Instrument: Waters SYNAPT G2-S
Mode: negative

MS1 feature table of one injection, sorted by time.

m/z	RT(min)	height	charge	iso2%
156.981	14.47	3.4e2	-	-
331.122	14.47	3.2e2	-	-
267.156	14.54	5.6e2	-	-
243.197	14.54	4.2e2	-	-
705.579	14.54	4.2e2	-	-
394.176	14.54	4.2e2	-	-
751.508	14.59	6.4e2	1	-
755.467	14.59	5.3e2	-	-
787.614	14.59	4.7e2	-	-
461.161	14.59	4.1e2	-	-
914.611	14.59	3.9e2	-	-
869.638	14.59	3.5e2	-	-
623.576	14.59	3.3e2	-	-
721.569	14.65	4.4e2	-	-
717.604	14.65	3.6e2	-	-
383.145	14.70	4.3e2	-	-
755.551	14.70	3.8e2	-	-
697.621	14.75	5.9e2	-	-
113.926	14.75	3.7e2	-	-
193.160	14.80	3.5e2	-	-
733.586	14.85	5.9e2	1	-
810.642	14.85	5.4e2	-	-
365.153	14.85	3.4e2	-	-
719.572	14.90	6.4e2	1	-
797.514	14.90	4.7e2	-	-
869.602	14.90	3.7e2	-	-
275.091	14.95	4.5e2	-	-
868.639	14.95	4.4e2	-	-
291.081	14.95	4.0e2	-	-
287.069	14.95	3.8e2	-	-
767.580	14.95	3.8e2	-	-
254.916	14.95	3.5e2	-	-
809.627	15.03	6.3e2	-	-
762.623	15.03	6.2e2	-	-
212.911	15.03	4.7e2	-	-
831.567	15.03	4.2e2	-	-
688.604	15.03	4.0e2	-	-
956.665	15.08	4.9e2	-	-
241.047	15.08	3.9e2	-	-
948.829	15.13	4.0e2	-	-
225.150	15.13	3.2e2	-	-
171.067	15.18	3.8e2	-	-
797.515	15.23	5.2e2	-	-
786.677	15.23	5.1e2	-	-
1040.663	15.23	4.7e2	-	-
295.187	15.23	4.2e2	-	-
203.060	15.23	4.0e2	-	-
253.145	15.23	3.8e2	-	-
699.635	15.28	6.1e2	-	-
758.676	15.28	5.8e2	-	-
880.666	15.28	5.8e2	-	-
263.131	15.28	4.2e2	-	-
867.629	15.28	4.0e2	-	-
1122.944	15.33	5.6e2	-	-
1148.961	15.33	5.5e2	-	-
1150.973	15.33	3.7e2	-	-
718.577	15.38	5.0e2	-	-
754.554	15.38	4.4e2	-	-
345.138	15.38	4.0e2	-	-
180.114	15.43	5.9e2	-	-
100.926	15.43	5.5e2	-	-
800.696	15.43	5.2e2	-	-
441.204	15.43	4.8e2	-	-
1040.655	15.43	4.7e2	1	-
313.202	15.43	4.5e2	-	-
693.548	15.43	4.1e2	-	-
249.033	15.43	4.0e2	-	-
808.701	15.43	3.8e2	-	-
686.434	15.43	3.4e2	-	-
209.082	15.51	4.8e2	-	-
700.636	15.51	4.4e2	-	-
441.255	15.51	4.2e2	-	-
313.079	15.51	4.0e2	-	-
951.592	15.51	3.4e2	-	-
227.166	15.56	5.0e2	-	-
401.125	15.56	4.4e2	-	-
875.710	15.61	5.5e2	-	-
805.413	15.61	5.2e2	-	-
477.327	15.61	4.0e2	-	-
627.526	15.61	3.7e2	-	-
737.491	15.66	6.0e2	-	-
91.022	15.66	5.7e2	-	-
1065.671	15.66	5.6e2	-	-
817.515	15.66	5.2e2	-	-
365.155	15.66	4.4e2	-	-
741.500	15.66	4.2e2	-	-
463.312	15.66	3.5e2	-	-
573.438	15.71	4.7e2	-	-
353.141	15.71	3.8e2	-	-
838.752	15.71	3.6e2	-	-
762.623	15.76	3.9e2	-	-
666.062	15.76	3.8e2	-	-
1059.834	15.76	3.8e2	-	-
270.209	15.81	6.6e2	-	-
100.926	15.81	5.6e2	-	-
779.695	15.81	4.2e2	-	-
242.083	15.81	4.1e2	-	-
849.724	15.86	6.6e2	1	-
726.499	15.86	6.4e2	-	-
197.155	15.86	5.8e2	-	-
269.177	15.91	6.0e2	-	-
339.255	15.91	4.5e2	-	-
201.941	15.91	4.0e2	-	-
322.214	15.91	3.5e2	-	-
293.213	15.99	6.1e2	-	-
533.295	15.99	3.6e2	-	-
834.762	15.99	3.6e2	-	-
809.629	16.04	5.5e2	-	-
863.738	16.04	4.8e2	-	-
848.773	16.04	4.7e2	-	-
284.269	16.04	4.3e2	-	-
327.256	16.09	5.8e2	-	-
950.683	16.09	4.7e2	-	-
225.150	16.09	4.6e2	-	-
215.166	16.14	5.3e2	-	-
348.955	16.14	4.7e2	-	-
241.048	16.14	4.7e2	-	-
835.662	16.19	5.4e2	-	-
193.088	16.19	4.6e2	-	-
950.843	16.19	4.5e2	-	-
310.149	16.19	3.8e2	-	-
249.034	16.19	3.6e2	-	-
517.391	16.19	3.2e2	-	-
869.637	16.24	6.1e2	-	-
267.125	16.24	5.3e2	-	-
533.387	16.24	4.8e2	-	-
728.643	16.24	4.3e2	-	-
251.165	16.24	4.2e2	-	-
251.130	16.24	4.1e2	-	-
103.976	16.29	5.5e2	-	-
982.686	16.29	4.6e2	-	-
341.270	16.29	4.5e2	-	-
838.625	16.29	3.9e2	-	-
185.912	16.29	3.5e2	-	-
315.255	16.34	6.5e2	-	-
954.834	16.34	6.5e2	-	-
223.985	16.34	6.4e2	-	-
285.244	16.34	5.7e2	-	-
166.033	16.34	5.5e2	-	-
287.188	16.34	4.8e2	-	-
517.197	16.34	4.4e2	-	-
378.919	16.34	4.2e2	-	-
287.223	16.34	4.1e2	-	-
344.964	16.34	3.6e2	-	-
198.968	16.40	6.4e2	-	-
293.142	16.40	4.9e2	-	-
84.938	16.40	4.2e2	-	-
296.952	16.40	4.1e2	-	-
876.810	16.47	6.4e2	-	-
909.686	16.47	6.1e2	-	-
356.915	16.47	5.9e2	-	-
397.334	16.47	5.5e2	-	-
924.823	16.47	4.8e2	-	-
102.932	16.47	4.2e2	-	-
317.213	16.47	3.8e2	-	-
473.310	16.52	6.7e2	-	-
409.246	16.52	6.7e2	-	-
267.197	16.52	6.7e2	-	-
847.675	16.52	6.5e2	1	-
387.115	16.52	6.4e2	-	-
413.237	16.52	6.1e2	-	-
598.508	16.52	6.0e2	-	-
315.196	16.52	5.7e2	-	-
299.202	16.52	5.7e2	-	-
378.158	16.52	5.6e2	-	-
227.166	16.52	5.4e2	-	-
281.141	16.52	5.4e2	-	-
717.575	16.52	5.4e2	-	-
536.886	16.52	5.4e2	-	-
275.166	16.52	5.3e2	-	-
441.254	16.52	5.2e2	-	-
201.114	16.52	4.9e2	-	-
180.078	16.52	4.6e2	-	-
265.110	16.52	4.4e2	-	-
351.140	16.52	4.4e2	-	-
329.234	16.52	4.3e2	-	-
411.386	16.52	4.2e2	-	-
255.125	16.52	4.2e2	-	-
263.131	16.52	4.1e2	-	-
411.241	16.52	4.0e2	-	-
285.171	16.52	4.0e2	-	-
981.683	16.57	6.7e2	-	-
277.182	16.57	6.5e2	-	-
910.807	16.57	6.2e2	-	-
710.633	16.57	6.1e2	-	-
255.064	16.57	6.1e2	-	-
485.350	16.57	5.2e2	-	-
195.027	16.57	4.6e2	-	-
756.675	16.57	4.0e2	-	-
251.130	16.57	3.7e2	-	-
180.997	16.63	6.1e2	-	-
243.197	16.63	6.0e2	-	-
367.287	16.63	4.7e2	-	-
273.000	16.63	4.5e2	-	-
216.046	16.63	4.4e2	-	-
923.718	16.63	4.3e2	-	-
946.850	16.63	4.3e2	-	-
934.849	16.68	5.8e2	-	-
939.843	16.68	5.4e2	-	-
298.131	16.68	4.6e2	-	-
